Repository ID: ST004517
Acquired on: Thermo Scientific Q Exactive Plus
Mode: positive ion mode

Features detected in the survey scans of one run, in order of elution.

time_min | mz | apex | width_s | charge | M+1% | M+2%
11.20 | 624.5825 | 5.7e5 | 3 | - | - | -
11.20 | 634.9992 | 5.4e5 | 3 | - | - | -
11.20 | 539.3421 | 4.8e5 | 3 | - | - | -
11.20 | 623.7910 | 4.8e5 | 3 | - | - | -
11.20 | 429.2616 | 4.5e5 | 3 | - | - | -
11.20 | 827.4795 | 4.4e5 | 4 | 2 | 79 | -
11.20 | 631.3934 | 4.4e5 | 3 | - | - | -
11.21 | 542.3469 | 1.2e6 | 3 | - | - | -
11.21 | 647.0089 | 1.1e6 | 3 | - | - | -
11.21 | 647.2096 | 9.0e5 | 3 | - | - | -
11.21 | 527.9904 | 6.0e5 | 4 | - | - | -
11.21 | 632.1947 | 5.9e5 | 4 | - | - | -
11.21 | 613.1339 | 5.9e5 | 3 | - | - | -
11.21 | 612.8828 | 5.5e5 | 3 | - | - | -
11.21 | 643.6035 | 5.3e5 | 3 | - | - | -
11.21 | 632.3957 | 5.2e5 | 3 | - | - | -
11.21 | 488.9476 | 4.7e5 | 5 | 3 | 65 | -
11.21 | 496.6118 | 4.6e5 | 3 | - | - | -
11.21 | 633.3873 | 4.5e5 | 4 | 1 | 43 | -
11.21 | 546.8470 | 4.4e5 | 3 | - | - | -
11.21 | 631.9939 | 4.1e5 | 3 | - | - | -
11.21 | 530.8287 | 4.0e5 | 3 | - | - | -
11.23 | 572.3397 | 2.8e6 | 4 | 3 | 82 | -
11.23 | 513.6382 | 1.4e6 | 4 | 3 | 84 | -
11.23 | 549.6846 | 1.2e6 | 3 | - | - | -
11.23 | 549.5174 | 1.2e6 | 3 | - | - | -
11.23 | 566.6646 | 9.5e5 | 4 | 3 | 84 | -
11.23 | 560.9889 | 9.0e5 | 4 | 3 | 87 | -
11.23 | 656.0151 | 7.7e5 | 3 | - | - | -
11.23 | 549.3501 | 7.5e5 | 3 | - | - | -
11.23 | 655.8141 | 7.3e5 | 3 | - | - | -
11.23 | 555.3128 | 7.0e5 | 4 | 3 | 91 | -
11.23 | 507.9633 | 6.1e5 | 4 | 3 | 75 | -
11.23 | 502.2874 | 5.9e5 | 3 | 3 | 90 | -
11.23 | 640.9996 | 5.3e5 | 3 | - | - | -
11.23 | 532.4903 | 5.0e5 | 3 | - | - | -
11.23 | 641.2011 | 4.6e5 | 3 | - | - | -
11.23 | 655.6138 | 4.6e5 | 3 | - | - | -
11.23 | 218.1544 | 4.2e5 | 4 | - | - | -
11.23 | 642.1927 | 4.1e5 | 3 | - | - | -
11.23 | 652.4075 | 4.0e5 | 4 | - | - | -
11.24 | 442.3380 | 2.1e6 | 10 | 1 | 23 | -
11.24 | 557.0226 | 1.3e6 | 3 | - | - | -
11.24 | 469.3527 | 1.2e6 | 3 | - | - | -
11.24 | 556.8556 | 1.2e6 | 3 | - | - | -
11.24 | 564.3605 | 1.1e6 | 3 | - | - | -
11.24 | 556.6883 | 7.0e5 | 3 | - | - | -
11.24 | 664.6194 | 6.1e5 | 3 | - | - | -
11.24 | 554.1849 | 6.0e5 | 5 | - | - | -
11.24 | 542.8336 | 5.7e5 | 3 | - | - | -
11.24 | 664.8201 | 5.1e5 | 3 | - | - | -
11.24 | 554.0180 | 4.5e5 | 4 | - | - | -
11.24 | 548.3419 | 4.1e5 | 3 | - | - | -
11.25 | 587.0154 | 2.5e6 | 4 | 3 | 87 | -
11.25 | 528.3134 | 1.5e6 | 4 | 3 | 89 | -
11.25 | 564.1932 | 1.1e6 | 3 | - | - | -
11.25 | 581.3400 | 9.2e5 | 4 | 3 | 92 | -
11.25 | 575.6647 | 8.8e5 | 4 | 3 | 71 | -
11.25 | 522.6384 | 7.4e5 | 4 | 3 | 71 | -
11.25 | 569.9891 | 7.3e5 | 3 | 3 | 89 | -
11.25 | 516.9627 | 6.3e5 | 4 | 3 | 84 | -
11.25 | 564.0256 | 6.3e5 | 3 | - | - | -
11.25 | 561.3550 | 5.8e5 | 3 | - | - | -
11.25 | 550.0034 | 5.5e5 | 2 | - | - | -
11.25 | 673.6253 | 5.2e5 | 3 | - | - | -
11.25 | 558.5171 | 5.0e5 | 3 | - | - | -
11.25 | 561.5222 | 4.9e5 | 4 | - | - | -
11.25 | 427.2485 | 4.9e5 | 4 | - | - | -
11.25 | 445.2589 | 4.8e5 | 3 | - | - | -
11.25 | 560.1792 | 4.5e5 | 4 | - | - | -
11.25 | 503.6227 | 4.4e5 | 6 | 3 | 100 | -
11.25 | 635.1469 | 4.4e5 | 3 | - | - | -
11.25 | 635.3973 | 4.3e5 | 3 | - | - | -
11.25 | 560.3468 | 4.1e5 | 3 | - | - | -
11.25 | 658.6099 | 3.9e5 | 3 | - | - | -
11.27 | 578.8687 | 1.4e6 | 4 | 3 | 72 | -
11.27 | 571.5309 | 1.2e6 | 4 | 3 | 62 | -
11.27 | 578.7013 | 9.5e5 | 2 | 3 | 120 | -
11.27 | 571.3637 | 7.6e5 | 3 | 3 | 155 | -
11.27 | 559.1859 | 5.8e5 | 3 | - | - | -
11.27 | 443.2432 | 5.1e5 | 3 | - | - | -
11.27 | 554.5035 | 5.0e5 | 5 | - | - | -
11.27 | 557.3408 | 4.4e5 | 3 | - | - | -
11.27 | 646.1533 | 4.2e5 | 3 | - | - | -
11.27 | 559.3536 | 4.2e5 | 4 | - | - | -
11.27 | 425.2326 | 4.0e5 | 4 | - | - | -
11.28 | 601.6907 | 2.6e6 | 4 | 3 | 85 | -
11.28 | 586.2065 | 1.6e6 | 2 | - | - | -
11.28 | 542.9889 | 1.6e6 | 4 | 3 | 80 | -
11.28 | 586.3734 | 1.4e6 | 2 | - | - | -
11.28 | 596.0155 | 9.1e5 | 4 | 3 | 75 | -
11.28 | 590.3400 | 9.1e5 | 4 | 3 | 91 | -
11.28 | 584.6644 | 7.4e5 | 3 | 3 | 88 | -
11.28 | 586.5417 | 7.3e5 | 2 | - | - | -
11.28 | 537.3137 | 6.4e5 | 4 | 3 | 83 | -
11.28 | 583.3693 | 6.2e5 | 2 | - | - | -
11.28 | 583.5364 | 6.2e5 | 2 | - | - | -
11.28 | 531.6384 | 5.9e5 | 4 | 3 | 98 | -
11.28 | 518.2984 | 5.5e5 | 5 | 3 | 70 | -
11.28 | 561.8413 | 5.3e5 | 4 | 1 | 50 | -
